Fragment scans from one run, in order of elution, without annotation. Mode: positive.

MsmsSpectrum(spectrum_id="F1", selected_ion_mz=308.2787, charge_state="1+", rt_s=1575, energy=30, ions=[(89.060, 204), (103.100, 150), (152.067, 162), (171.906, 195), (173.220, 161), (209.907, 198), (213.899, 1000), (234.057, 209), (249.022, 182)])

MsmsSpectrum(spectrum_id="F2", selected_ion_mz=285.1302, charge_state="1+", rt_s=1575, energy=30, ions=[(147.104, 228), (192.975, 213), (213.120, 491), (213.133, 1000), (243.083, 285), (285.129, 230)])

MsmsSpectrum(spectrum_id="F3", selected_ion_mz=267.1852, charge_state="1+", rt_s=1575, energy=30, ions=[(88.890, 226), (98.984, 406), (161.997, 362), (183.091, 406), (185.904, 299), (267.185, 1000)])

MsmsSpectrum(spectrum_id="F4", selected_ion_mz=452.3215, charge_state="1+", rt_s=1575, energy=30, ions=[(64.926, 161), (161.836, 184), (211.914, 1000), (211.927, 479), (245.004, 187), (265.993, 150), (323.110, 178), (333.794, 164), (334.997, 194), (380.110, 167)])

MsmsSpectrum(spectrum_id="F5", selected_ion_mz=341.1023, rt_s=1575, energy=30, ions=[(100.051, 972), (152.834, 841), (193.909, 1000), (206.114, 932), (219.242, 810)])

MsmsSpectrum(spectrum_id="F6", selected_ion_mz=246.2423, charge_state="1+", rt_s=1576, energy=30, ions=[(52.018, 43), (52.911, 44), (62.027, 49), (84.960, 102), (121.846, 45), (146.921, 46), (195.119, 55), (195.768, 49), (212.051, 49), (246.242, 1000)])

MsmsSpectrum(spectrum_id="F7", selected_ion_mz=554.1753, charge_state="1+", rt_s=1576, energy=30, ions=[(110.859, 915), (144.929, 854), (268.976, 854), (271.023, 1000), (380.026, 915), (533.701, 943)])

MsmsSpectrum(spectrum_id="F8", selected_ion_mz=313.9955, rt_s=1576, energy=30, ions=[(81.931, 833), (107.091, 1000), (161.837, 952), (196.001, 760)])

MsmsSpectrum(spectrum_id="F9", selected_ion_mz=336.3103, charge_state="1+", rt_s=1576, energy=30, ions=[(68.015, 221), (76.901, 226), (89.060, 403), (100.992, 198), (189.233, 189), (197.162, 201), (214.006, 1000), (232.287, 233), (235.083, 204)])

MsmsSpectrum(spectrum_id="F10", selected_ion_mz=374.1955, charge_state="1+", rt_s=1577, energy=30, ions=[(56.955, 232), (136.022, 219), (212.170, 852), (212.183, 1000), (232.969, 256), (258.007, 227), (289.143, 237)])

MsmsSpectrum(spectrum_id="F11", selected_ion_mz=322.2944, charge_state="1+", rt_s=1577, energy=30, ions=[(57.552, 185), (62.361, 158), (70.650, 165), (79.438, 157), (101.568, 171), (156.339, 177), (212.670, 1000), (212.683, 290), (252.359, 177), (302.559, 320)])

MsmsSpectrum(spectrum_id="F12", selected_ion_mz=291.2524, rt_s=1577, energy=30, ions=[(89.060, 161), (101.964, 167), (140.031, 156), (141.126, 127), (181.836, 175), (213.260, 1000), (214.097, 156), (241.933, 155), (259.188, 179), (267.939, 185)])

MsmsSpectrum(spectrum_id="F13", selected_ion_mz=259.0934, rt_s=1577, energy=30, ions=[(68.909, 192), (78.032, 172), (214.115, 1000), (233.004, 214)])

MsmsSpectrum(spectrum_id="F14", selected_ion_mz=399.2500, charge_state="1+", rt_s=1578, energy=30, ions=[(50.945, 186), (149.950, 210), (214.157, 1000), (216.783, 173), (272.180, 177), (344.382, 176), (367.162, 193), (389.074, 227)])

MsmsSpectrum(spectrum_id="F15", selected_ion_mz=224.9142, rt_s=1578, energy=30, ions=[(70.083, 189), (105.026, 246), (194.035, 246), (199.030, 203), (201.898, 970), (213.089, 1000), (213.102, 359)])

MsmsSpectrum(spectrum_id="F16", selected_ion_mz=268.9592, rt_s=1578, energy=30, ions=[(69.091, 872), (74.024, 871), (128.975, 873), (187.901, 1000)])

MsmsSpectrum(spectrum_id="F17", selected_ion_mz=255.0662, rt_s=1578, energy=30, ions=[(118.074, 270), (121.966, 481), (123.964, 706), (128.865, 448), (177.008, 481), (187.901, 1000), (191.013, 261), (221.130, 269), (231.891, 367), (255.067, 479)])

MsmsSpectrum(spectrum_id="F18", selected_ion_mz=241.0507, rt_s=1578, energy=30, ions=[(91.076, 128), (177.008, 289), (211.216, 326), (211.229, 1000), (241.050, 247)])

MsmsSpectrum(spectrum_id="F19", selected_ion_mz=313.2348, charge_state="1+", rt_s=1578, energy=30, ions=[(58.945, 307), (64.082, 304), (91.055, 437), (115.132, 364), (294.800, 307), (313.233, 1000)])

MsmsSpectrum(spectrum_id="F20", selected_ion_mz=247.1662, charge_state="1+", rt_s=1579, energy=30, ions=[(124.087, 1000), (194.191, 53), (213.169, 184), (213.181, 110)])

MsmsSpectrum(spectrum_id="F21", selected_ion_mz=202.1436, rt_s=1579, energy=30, ions=[(105.026, 77), (114.091, 81), (122.047, 81), (179.006, 1000)])

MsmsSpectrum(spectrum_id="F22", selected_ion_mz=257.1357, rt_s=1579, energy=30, ions=[(65.958, 460), (123.965, 466), (189.900, 442), (257.136, 1000)])

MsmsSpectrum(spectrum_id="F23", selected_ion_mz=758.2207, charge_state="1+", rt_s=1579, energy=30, ions=[(58.944, 837), (214.213, 1000), (461.511, 869), (526.144, 925), (544.286, 917), (670.147, 953)])

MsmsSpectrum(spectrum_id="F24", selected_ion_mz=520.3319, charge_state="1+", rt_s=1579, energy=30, ions=[(93.051, 915), (216.263, 997), (224.147, 849), (246.190, 1000), (280.217, 888), (390.276, 907), (400.453, 905)])

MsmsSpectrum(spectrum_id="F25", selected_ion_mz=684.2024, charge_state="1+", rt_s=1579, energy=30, ions=[(59.898, 149), (71.010, 149), (91.058, 269), (161.057, 154), (161.916, 156), (194.936, 163), (213.225, 379), (213.237, 1000), (285.009, 195), (529.591, 220)])

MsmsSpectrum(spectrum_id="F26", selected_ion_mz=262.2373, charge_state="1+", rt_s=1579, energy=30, ions=[(50.020, 229), (55.064, 216), (77.981, 223), (90.977, 331), (95.994, 215), (100.937, 219), (146.161, 218), (164.879, 240), (214.104, 1000), (262.237, 988)])

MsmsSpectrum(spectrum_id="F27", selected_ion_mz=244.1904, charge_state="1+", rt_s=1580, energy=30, ions=[(100.951, 99), (192.214, 83), (193.212, 102), (199.956, 100), (211.080, 1000), (226.180, 99)])

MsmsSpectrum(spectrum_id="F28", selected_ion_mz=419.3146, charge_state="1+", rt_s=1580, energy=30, ions=[(88.027, 990), (101.957, 793), (117.844, 980), (137.026, 926), (228.022, 904), (271.724, 1000)])

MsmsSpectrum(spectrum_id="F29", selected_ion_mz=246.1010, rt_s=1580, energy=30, ions=[(85.120, 186), (87.068, 181), (161.886, 217), (170.124, 214), (198.246, 168), (212.831, 1000)])

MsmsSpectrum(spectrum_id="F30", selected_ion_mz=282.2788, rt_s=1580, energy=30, ions=[(60.649, 226), (75.243, 228), (84.519, 234), (107.539, 250), (121.742, 235), (155.344, 227), (161.868, 273), (214.286, 1000), (262.700, 271), (282.278, 316)])

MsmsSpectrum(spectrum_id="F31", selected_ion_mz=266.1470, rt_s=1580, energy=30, ions=[(51.928, 182), (62.083, 222), (62.093, 174), (70.000, 172), (212.757, 1000), (266.147, 198)])

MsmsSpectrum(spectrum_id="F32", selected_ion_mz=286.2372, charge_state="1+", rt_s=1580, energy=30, ions=[(94.098, 159), (152.811, 152), (192.982, 147), (213.089, 1000)])

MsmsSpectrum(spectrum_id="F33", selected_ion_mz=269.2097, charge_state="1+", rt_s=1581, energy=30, ions=[(102.065, 518), (163.995, 508), (184.099, 652), (187.902, 1000), (191.898, 611), (260.298, 537)])

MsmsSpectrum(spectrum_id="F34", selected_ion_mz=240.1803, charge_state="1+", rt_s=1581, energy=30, ions=[(57.039, 144), (63.902, 145), (82.966, 147), (89.060, 165), (130.865, 165), (149.196, 171), (161.891, 173), (213.136, 1000)])

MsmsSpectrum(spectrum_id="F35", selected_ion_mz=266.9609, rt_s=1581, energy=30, ions=[(58.988, 236), (59.020, 240), (70.029, 233), (84.881, 219), (110.069, 251), (126.867, 254), (171.835, 257), (183.091, 511), (185.903, 344), (213.270, 1000)])

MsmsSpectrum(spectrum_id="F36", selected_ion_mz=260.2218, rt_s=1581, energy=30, ions=[(92.951, 404), (100.952, 484), (154.933, 423), (161.878, 401), (170.039, 412), (176.072, 493), (237.969, 411), (260.222, 1000)])

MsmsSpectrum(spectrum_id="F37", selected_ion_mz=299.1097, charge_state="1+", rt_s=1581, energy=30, ions=[(97.128, 664), (123.912, 749), (123.917, 751), (133.918, 743), (146.884, 691), (299.107, 1000)])

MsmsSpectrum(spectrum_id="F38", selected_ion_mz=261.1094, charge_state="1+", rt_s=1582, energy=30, ions=[(62.982, 55), (65.032, 38), (68.974, 46), (69.981, 41), (95.977, 50), (117.068, 42), (213.769, 262), (247.801, 45), (261.109, 1000)])

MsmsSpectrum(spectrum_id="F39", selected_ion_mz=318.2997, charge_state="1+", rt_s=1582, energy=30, ions=[(98.960, 495), (116.927, 467), (119.055, 504), (127.967, 508), (286.968, 582), (318.299, 1000)])

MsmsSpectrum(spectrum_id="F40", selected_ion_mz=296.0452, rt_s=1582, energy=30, ions=[(56.103, 108), (59.512, 103), (67.308, 107), (67.310, 116), (79.341, 110), (86.493, 97), (99.435, 101), (211.549, 143), (211.556, 1000), (270.068, 121)])

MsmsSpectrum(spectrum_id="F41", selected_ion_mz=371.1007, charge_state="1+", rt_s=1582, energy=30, ions=[(73.047, 234), (91.058, 664), (129.834, 246), (135.918, 219), (152.099, 234), (192.824, 234), (214.124, 1000), (276.105, 215), (285.010, 409), (329.302, 237)])

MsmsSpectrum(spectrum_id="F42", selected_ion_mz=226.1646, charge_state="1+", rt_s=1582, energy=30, ions=[(89.060, 334), (139.875, 172), (142.850, 181), (143.959, 190), (143.997, 423), (161.969, 228), (162.007, 539), (181.172, 184), (212.890, 1000), (212.902, 377)])

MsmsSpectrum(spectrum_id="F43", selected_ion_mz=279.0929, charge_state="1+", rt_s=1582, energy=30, ions=[(50.088, 186), (56.572, 188), (80.501, 213), (103.530, 210), (132.774, 192), (154.871, 190), (191.412, 213), (214.144, 1000), (259.605, 226), (279.093, 748)])

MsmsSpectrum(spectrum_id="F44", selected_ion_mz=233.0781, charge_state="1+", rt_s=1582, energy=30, ions=[(67.664, 188), (79.455, 177), (96.442, 178), (107.735, 200), (112.633, 188), (139.781, 236), (189.103, 178), (214.343, 423), (214.356, 729), (233.078, 1000)])

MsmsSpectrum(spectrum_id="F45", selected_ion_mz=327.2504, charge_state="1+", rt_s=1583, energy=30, ions=[(72.957, 677), (89.060, 690), (295.123, 625), (327.249, 1000)])

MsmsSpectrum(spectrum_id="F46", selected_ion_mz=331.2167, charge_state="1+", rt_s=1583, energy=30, ions=[(67.740, 175), (77.161, 183), (109.163, 182), (187.698, 203), (204.695, 202), (212.277, 1000), (212.289, 360), (302.566, 257), (325.696, 196), (331.216, 964)])

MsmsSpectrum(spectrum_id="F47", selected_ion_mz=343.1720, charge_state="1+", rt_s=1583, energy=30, ions=[(65.968, 79), (105.034, 159), (116.941, 79), (156.198, 79), (163.075, 440), (179.018, 83), (210.092, 1000), (210.104, 281), (237.203, 84), (308.108, 85)])

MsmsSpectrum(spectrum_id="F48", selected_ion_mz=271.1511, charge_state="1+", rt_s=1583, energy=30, ions=[(91.896, 86), (149.116, 84), (152.847, 87), (178.007, 100), (211.032, 1000), (229.105, 109), (244.063, 92), (271.151, 500)])

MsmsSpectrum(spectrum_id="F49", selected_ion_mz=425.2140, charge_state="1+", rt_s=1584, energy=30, ions=[(66.982, 828), (137.093, 734), (167.015, 710), (388.299, 1000), (419.191, 905)])

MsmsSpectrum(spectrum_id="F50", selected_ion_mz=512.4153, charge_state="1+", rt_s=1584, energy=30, ions=[(79.929, 773), (153.196, 808), (161.912, 940), (282.788, 800), (286.069, 1000), (357.109, 837)])

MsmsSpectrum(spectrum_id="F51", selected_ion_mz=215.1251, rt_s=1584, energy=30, ions=[(67.091, 89), (95.872, 95), (215.125, 1000)])

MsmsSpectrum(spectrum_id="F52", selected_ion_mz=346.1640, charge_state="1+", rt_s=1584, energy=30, ions=[(50.981, 740), (62.023, 739), (133.098, 905), (209.160, 931), (322.047, 1000)])

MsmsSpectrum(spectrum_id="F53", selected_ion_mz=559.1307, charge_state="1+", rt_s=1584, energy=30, ions=[(284.113, 838), (315.718, 964), (322.739, 877), (358.028, 925), (428.803, 937), (436.476, 1000)])

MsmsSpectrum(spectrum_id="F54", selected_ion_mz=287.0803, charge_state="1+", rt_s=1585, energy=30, ions=[(51.968, 196), (149.134, 189), (177.067, 1000), (272.336, 190)])

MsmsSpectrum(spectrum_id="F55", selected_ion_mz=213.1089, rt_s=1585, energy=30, ions=[(71.050, 580), (88.076, 1000), (151.042, 582), (155.893, 679), (162.993, 790), (213.113, 680)])

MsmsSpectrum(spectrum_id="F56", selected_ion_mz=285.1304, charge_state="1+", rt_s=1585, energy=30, ions=[(97.076, 742), (103.141, 478), (189.103, 841), (243.083, 1000)])

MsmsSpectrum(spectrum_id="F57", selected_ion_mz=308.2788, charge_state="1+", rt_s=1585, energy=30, ions=[(50.129, 258), (51.123, 209), (64.154, 213), (102.221, 219), (180.644, 268), (214.881, 1000), (251.479, 208), (262.389, 263), (273.936, 258), (302.553, 277)])

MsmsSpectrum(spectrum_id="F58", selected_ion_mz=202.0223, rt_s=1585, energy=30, ions=[(57.965, 115), (86.097, 163), (167.107, 171), (173.967, 130), (179.006, 1000), (202.022, 308)])

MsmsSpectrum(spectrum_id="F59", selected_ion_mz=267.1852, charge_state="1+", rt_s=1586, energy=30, ions=[(87.029, 460), (98.984, 524), (137.013, 528), (161.972, 493), (183.090, 929), (203.162, 470), (227.268, 569), (267.185, 1000)])

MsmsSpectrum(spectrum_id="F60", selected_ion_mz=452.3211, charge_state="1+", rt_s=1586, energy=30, ions=[(69.986, 205), (98.863, 217), (147.164, 215), (211.857, 217), (213.898, 1000), (213.911, 400), (235.295, 216), (293.253, 296), (357.930, 295), (387.374, 239)])

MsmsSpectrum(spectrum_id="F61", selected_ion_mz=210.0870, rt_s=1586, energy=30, ions=[(89.904, 142), (146.030, 435), (168.076, 1000), (183.970, 172), (187.949, 186)])

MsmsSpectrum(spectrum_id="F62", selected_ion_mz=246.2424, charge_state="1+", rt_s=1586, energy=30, ions=[(53.475, 47), (60.252, 41), (63.050, 43), (64.515, 45), (98.062, 57), (106.169, 45), (114.708, 47), (210.597, 540), (210.609, 95), (246.242, 1000)])

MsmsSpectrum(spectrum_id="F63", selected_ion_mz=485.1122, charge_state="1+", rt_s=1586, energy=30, ions=[(54.953, 824), (94.094, 854), (201.248, 709), (265.772, 752), (312.140, 960), (469.415, 926), (485.110, 1000)])

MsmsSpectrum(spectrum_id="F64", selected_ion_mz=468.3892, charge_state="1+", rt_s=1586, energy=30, ions=[(89.060, 1000), (133.086, 831), (161.941, 896), (229.146, 694), (382.773, 677), (427.188, 808), (436.661, 686)])

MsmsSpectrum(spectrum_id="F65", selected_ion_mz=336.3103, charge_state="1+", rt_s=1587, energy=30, ions=[(89.060, 1000), (137.077, 529), (184.055, 660), (284.178, 585), (288.900, 575)])

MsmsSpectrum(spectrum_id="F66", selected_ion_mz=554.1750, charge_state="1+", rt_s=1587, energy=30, ions=[(56.923, 210), (83.014, 207), (123.894, 222), (161.941, 195), (214.008, 1000)])

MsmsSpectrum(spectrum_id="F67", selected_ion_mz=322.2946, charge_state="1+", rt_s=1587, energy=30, ions=[(59.441, 171), (62.147, 151), (78.568, 153), (105.941, 172), (211.519, 574), (211.532, 1000), (301.663, 167), (302.557, 483), (320.272, 173)])

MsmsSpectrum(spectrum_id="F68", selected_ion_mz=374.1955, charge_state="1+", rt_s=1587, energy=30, ions=[(54.990, 854), (61.091, 812), (140.126, 839), (144.956, 931), (163.074, 1000), (184.006, 819), (247.164, 878), (312.858, 899)])

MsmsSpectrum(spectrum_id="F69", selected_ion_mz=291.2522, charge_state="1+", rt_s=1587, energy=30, ions=[(66.996, 207), (89.060, 224), (106.047, 218), (125.120, 205), (158.947, 191), (178.791, 220), (198.934, 211), (213.254, 405), (213.266, 1000)])

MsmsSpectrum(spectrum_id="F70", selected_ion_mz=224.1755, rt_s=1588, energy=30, ions=[(52.430, 222), (60.440, 182), (74.609, 183), (107.808, 175), (137.231, 224), (161.930, 231), (170.707, 209), (214.293, 1000), (224.175, 971)])

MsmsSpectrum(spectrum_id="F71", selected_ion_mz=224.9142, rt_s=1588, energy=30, ions=[(51.032, 93), (76.062, 94), (84.081, 84), (84.991, 79), (105.026, 76), (147.992, 94), (197.028, 77), (201.898, 408), (211.253, 152), (211.264, 1000)])

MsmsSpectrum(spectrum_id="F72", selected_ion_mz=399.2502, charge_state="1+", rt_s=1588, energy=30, ions=[(95.124, 1000), (106.919, 830), (161.936, 867), (192.064, 872), (197.811, 826)])

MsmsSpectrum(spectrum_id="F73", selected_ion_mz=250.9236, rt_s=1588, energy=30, ions=[(77.886, 91), (163.928, 103), (204.892, 336), (211.035, 1000), (211.047, 143), (227.908, 285)])

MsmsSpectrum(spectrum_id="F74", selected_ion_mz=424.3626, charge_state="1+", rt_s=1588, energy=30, ions=[(89.060, 1000), (128.952, 693), (160.850, 606), (171.067, 762), (179.117, 745), (272.247, 743), (380.678, 688)])

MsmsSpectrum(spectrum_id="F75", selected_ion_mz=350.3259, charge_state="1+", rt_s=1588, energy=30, ions=[(92.059, 717), (168.845, 835), (207.834, 795), (222.215, 753), (280.033, 770), (297.267, 1000)])

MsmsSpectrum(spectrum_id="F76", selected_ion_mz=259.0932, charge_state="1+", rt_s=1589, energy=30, ions=[(102.028, 701), (131.879, 731), (141.003, 793), (150.137, 798), (168.144, 1000), (227.137, 845), (259.096, 925)])

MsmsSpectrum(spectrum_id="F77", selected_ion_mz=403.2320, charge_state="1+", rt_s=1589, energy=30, ions=[(95.009, 635), (98.026, 1000), (113.976, 861), (352.944, 849), (390.737, 870)])

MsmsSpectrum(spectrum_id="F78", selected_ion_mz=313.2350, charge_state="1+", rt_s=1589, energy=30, ions=[(78.961, 205), (91.055, 357), (94.987, 196), (117.054, 218), (149.114, 201), (161.905, 196), (213.088, 449), (213.100, 1000), (246.952, 244), (313.234, 577)])

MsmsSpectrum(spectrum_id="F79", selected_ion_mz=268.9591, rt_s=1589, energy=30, ions=[(61.005, 860), (74.951, 759), (83.008, 1000), (122.124, 857), (127.119, 862), (136.835, 809), (140.134, 855), (258.087, 921)])

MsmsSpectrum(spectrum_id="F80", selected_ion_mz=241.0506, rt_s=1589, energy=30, ions=[(58.975, 131), (91.880, 126), (99.017, 133), (152.012, 143), (177.008, 424), (213.152, 1000), (241.051, 400)])

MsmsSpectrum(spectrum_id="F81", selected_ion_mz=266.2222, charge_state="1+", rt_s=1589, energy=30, ions=[(97.894, 309), (104.016, 300), (121.954, 298), (161.865, 302), (164.062, 367), (221.126, 917), (260.895, 316), (266.222, 1000)])

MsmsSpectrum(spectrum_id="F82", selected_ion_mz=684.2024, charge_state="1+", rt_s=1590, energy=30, ions=[(67.946, 412), (225.043, 545), (283.133, 488), (353.063, 566), (359.027, 1000), (434.059, 622), (473.065, 450), (494.575, 433), (504.552, 531), (610.001, 496)])

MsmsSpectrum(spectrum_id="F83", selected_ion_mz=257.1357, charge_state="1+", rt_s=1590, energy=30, ions=[(71.885, 483), (123.964, 456), (189.899, 469), (257.135, 1000)])

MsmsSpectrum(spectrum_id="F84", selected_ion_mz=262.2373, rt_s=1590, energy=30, ions=[(61.956, 202), (62.055, 190), (114.061, 210), (125.913, 216), (126.878, 200), (178.028, 196), (262.237, 1000)])

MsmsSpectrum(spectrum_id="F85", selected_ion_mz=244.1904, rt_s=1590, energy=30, ions=[(111.007, 234), (120.982, 254), (168.029, 242), (209.786, 283), (214.880, 1000)])

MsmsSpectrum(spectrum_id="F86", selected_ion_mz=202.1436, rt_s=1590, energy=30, ions=[(56.917, 99), (67.992, 85), (94.904, 98), (165.140, 85), (179.006, 1000), (202.143, 158)])

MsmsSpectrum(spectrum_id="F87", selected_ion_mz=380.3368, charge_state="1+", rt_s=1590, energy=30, ions=[(64.080, 1000), (65.942, 854), (81.979, 980), (207.099, 875)])

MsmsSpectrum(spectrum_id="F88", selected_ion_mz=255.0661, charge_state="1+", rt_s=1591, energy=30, ions=[(121.966, 333), (123.964, 472), (128.865, 384), (132.874, 256), (153.090, 256), (187.901, 413), (214.098, 1000), (224.007, 242), (231.891, 320), (255.065, 263)])

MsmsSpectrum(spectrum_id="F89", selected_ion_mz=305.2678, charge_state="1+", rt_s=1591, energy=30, ions=[(51.019, 502), (89.060, 1000), (159.846, 456), (205.967, 489), (261.827, 471), (287.299, 533)])

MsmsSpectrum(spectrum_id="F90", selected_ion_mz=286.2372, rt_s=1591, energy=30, ions=[(88.966, 678), (94.924, 1000), (138.996, 639), (181.983, 653), (251.314, 658)])

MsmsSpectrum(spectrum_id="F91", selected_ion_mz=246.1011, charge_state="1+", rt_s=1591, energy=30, ions=[(64.082, 970), (84.923, 728), (85.029, 709), (158.928, 833), (167.829, 779), (178.861, 840), (184.001, 951), (222.842, 966), (227.192, 834), (234.801, 1000)])

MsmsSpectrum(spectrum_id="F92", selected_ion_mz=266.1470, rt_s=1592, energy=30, ions=[(79.051, 272), (79.912, 268), (99.936, 296), (167.011, 294), (205.810, 323), (213.083, 886), (213.096, 1000), (221.125, 389), (235.952, 314), (266.147, 418)])

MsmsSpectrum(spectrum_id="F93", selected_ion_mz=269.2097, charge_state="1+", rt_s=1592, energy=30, ions=[(84.867, 542), (184.100, 1000), (187.902, 833), (209.201, 565), (211.763, 611), (258.877, 577)])

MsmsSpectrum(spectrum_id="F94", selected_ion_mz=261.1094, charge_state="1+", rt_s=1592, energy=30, ions=[(62.982, 53), (145.934, 35), (213.774, 200), (227.265, 38), (261.109, 1000)])

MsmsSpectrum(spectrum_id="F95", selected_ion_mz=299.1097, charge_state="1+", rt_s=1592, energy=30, ions=[(64.020, 207), (67.074, 201), (153.096, 215), (214.240, 1000), (299.109, 276)])

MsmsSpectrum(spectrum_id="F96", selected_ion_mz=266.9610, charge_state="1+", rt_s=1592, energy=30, ions=[(64.082, 872), (92.096, 709), (173.099, 786), (180.942, 747), (183.091, 1000), (185.903, 801)])

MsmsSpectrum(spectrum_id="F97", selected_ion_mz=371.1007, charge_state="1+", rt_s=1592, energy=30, ions=[(64.909, 191), (73.047, 418), (81.064, 174), (91.058, 342), (118.161, 192), (214.119, 1000), (215.010, 182), (231.916, 198), (247.914, 191), (285.009, 536)])

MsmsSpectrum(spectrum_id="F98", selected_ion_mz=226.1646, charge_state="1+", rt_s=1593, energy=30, ions=[(84.960, 448), (85.097, 452), (117.980, 602), (143.959, 554), (143.997, 1000), (161.970, 633), (162.007, 779), (171.054, 474), (195.123, 633), (222.013, 403)])

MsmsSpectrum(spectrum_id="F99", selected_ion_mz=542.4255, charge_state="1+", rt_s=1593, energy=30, ions=[(71.876, 119), (73.994, 112), (161.810, 121), (210.067, 1000), (210.080, 905), (325.240, 121), (370.051, 129), (380.444, 139), (410.763, 110), (462.811, 121)])

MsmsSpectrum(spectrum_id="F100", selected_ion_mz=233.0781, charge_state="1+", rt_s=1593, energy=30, ions=[(106.946, 195), (114.127, 184), (132.909, 174), (139.064, 190), (213.768, 691), (213.781, 507), (233.078, 1000)])

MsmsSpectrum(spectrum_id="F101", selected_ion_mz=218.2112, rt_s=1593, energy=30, ions=[(53.978, 113), (109.012, 111), (126.102, 113), (212.819, 741), (218.211, 1000)])

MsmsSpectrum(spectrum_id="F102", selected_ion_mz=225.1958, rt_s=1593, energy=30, ions=[(51.955, 320), (73.961, 331), (84.960, 506), (85.883, 303), (100.112, 528), (124.087, 578), (191.781, 371), (201.898, 1000), (225.196, 948)])

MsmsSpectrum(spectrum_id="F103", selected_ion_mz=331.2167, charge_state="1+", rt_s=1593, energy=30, ions=[(55.982, 142), (122.146, 123), (250.013, 129), (300.207, 161), (300.322, 119), (317.159, 149), (331.216, 1000)])

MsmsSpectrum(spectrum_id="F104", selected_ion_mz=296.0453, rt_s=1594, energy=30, ions=[(93.993, 111), (212.106, 1000), (229.086, 123), (231.997, 122)])

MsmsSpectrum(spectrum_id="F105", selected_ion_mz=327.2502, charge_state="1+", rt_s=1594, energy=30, ions=[(89.060, 598), (240.290, 304), (299.054, 339), (327.250, 1000)])

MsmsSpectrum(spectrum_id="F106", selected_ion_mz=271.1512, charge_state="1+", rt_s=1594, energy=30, ions=[(65.009, 66), (73.010, 78), (100.052, 64), (147.094, 72), (189.900, 79), (194.923, 69), (210.089, 205), (210.102, 1000), (219.876, 70), (271.151, 425)])

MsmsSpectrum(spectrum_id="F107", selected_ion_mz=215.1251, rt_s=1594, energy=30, ions=[(66.011, 79), (83.081, 87), (120.910, 75), (205.828, 84), (215.125, 1000)])

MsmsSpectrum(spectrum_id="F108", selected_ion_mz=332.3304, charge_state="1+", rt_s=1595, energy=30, ions=[(99.044, 97), (149.059, 1000), (206.925, 115), (211.896, 922), (226.897, 121), (291.053, 100), (332.330, 194)])

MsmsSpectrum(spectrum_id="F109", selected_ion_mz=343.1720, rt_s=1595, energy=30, ions=[(105.034, 428), (126.161, 174), (155.929, 182), (163.075, 1000), (213.158, 208), (229.217, 193), (276.214, 209), (282.761, 188), (340.754, 233)])

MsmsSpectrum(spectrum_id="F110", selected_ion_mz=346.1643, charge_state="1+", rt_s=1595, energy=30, ions=[(62.621, 137), (115.292, 130), (124.793, 138), (162.538, 158), (210.653, 1000), (210.665, 498), (210.673, 210), (302.549, 268), (302.568, 210), (305.153, 143)])

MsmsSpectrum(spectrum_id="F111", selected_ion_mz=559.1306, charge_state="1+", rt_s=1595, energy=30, ions=[(79.053, 778), (96.123, 751), (99.061, 796), (132.098, 750), (169.132, 878), (169.926, 876), (300.286, 1000), (391.129, 798), (436.529, 959), (465.302, 744)])

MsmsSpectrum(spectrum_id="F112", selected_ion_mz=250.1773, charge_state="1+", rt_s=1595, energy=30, ions=[(104.029, 590), (106.853, 659), (125.926, 645), (163.825, 662), (250.177, 1000)])

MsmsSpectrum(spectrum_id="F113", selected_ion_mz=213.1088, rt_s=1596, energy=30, ions=[(51.936, 353), (88.076, 604), (107.895, 435), (162.992, 690), (167.945, 380), (171.062, 743), (179.995, 381), (213.111, 1000)])

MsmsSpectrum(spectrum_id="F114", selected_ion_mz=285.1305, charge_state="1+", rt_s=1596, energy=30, ions=[(97.076, 491), (189.102, 729), (236.970, 430), (243.084, 1000), (285.131, 431)])

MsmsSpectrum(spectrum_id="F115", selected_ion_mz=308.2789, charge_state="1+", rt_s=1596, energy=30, ions=[(58.999, 296), (157.802, 310), (214.878, 1000), (244.088, 302), (298.107, 312)])

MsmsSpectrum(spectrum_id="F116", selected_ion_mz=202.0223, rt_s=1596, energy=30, ions=[(73.986, 182), (86.023, 174), (100.076, 177), (110.937, 189), (160.043, 219), (179.006, 1000), (187.101, 202), (202.022, 295)])

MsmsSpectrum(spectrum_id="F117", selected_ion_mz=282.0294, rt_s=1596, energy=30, ions=[(96.475, 250), (103.473, 247), (107.279, 230), (114.293, 246), (129.127, 274), (143.589, 258), (182.289, 262), (214.287, 1000), (224.737, 258), (266.947, 265)])

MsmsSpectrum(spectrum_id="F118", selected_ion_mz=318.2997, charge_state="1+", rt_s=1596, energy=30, ions=[(153.095, 389), (190.909, 357), (201.921, 443), (204.225, 391), (227.946, 385), (318.299, 1000)])

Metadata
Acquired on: Thermo Q Exactive HF-X Orbitrap
Study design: Lipidomics of plasma lipoprotein fractions separated by size exclusion chromatography from transgenic mice carrying human PNPLA3 I148M or wild-type PNPLA3. The aim is to compare triglyceride abundance across VLDL fractions to assess VLDL secretion differences.
This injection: method: reversed phase C30, polarity switching; run type: pooled QC; sample source: Plasma VLDL Fraction; sec fraction: QC Pool; chromatography: Reversed phase; Thermo Accucore C30 (150 x 2.1 mm, 2.6 µm)
Dataset: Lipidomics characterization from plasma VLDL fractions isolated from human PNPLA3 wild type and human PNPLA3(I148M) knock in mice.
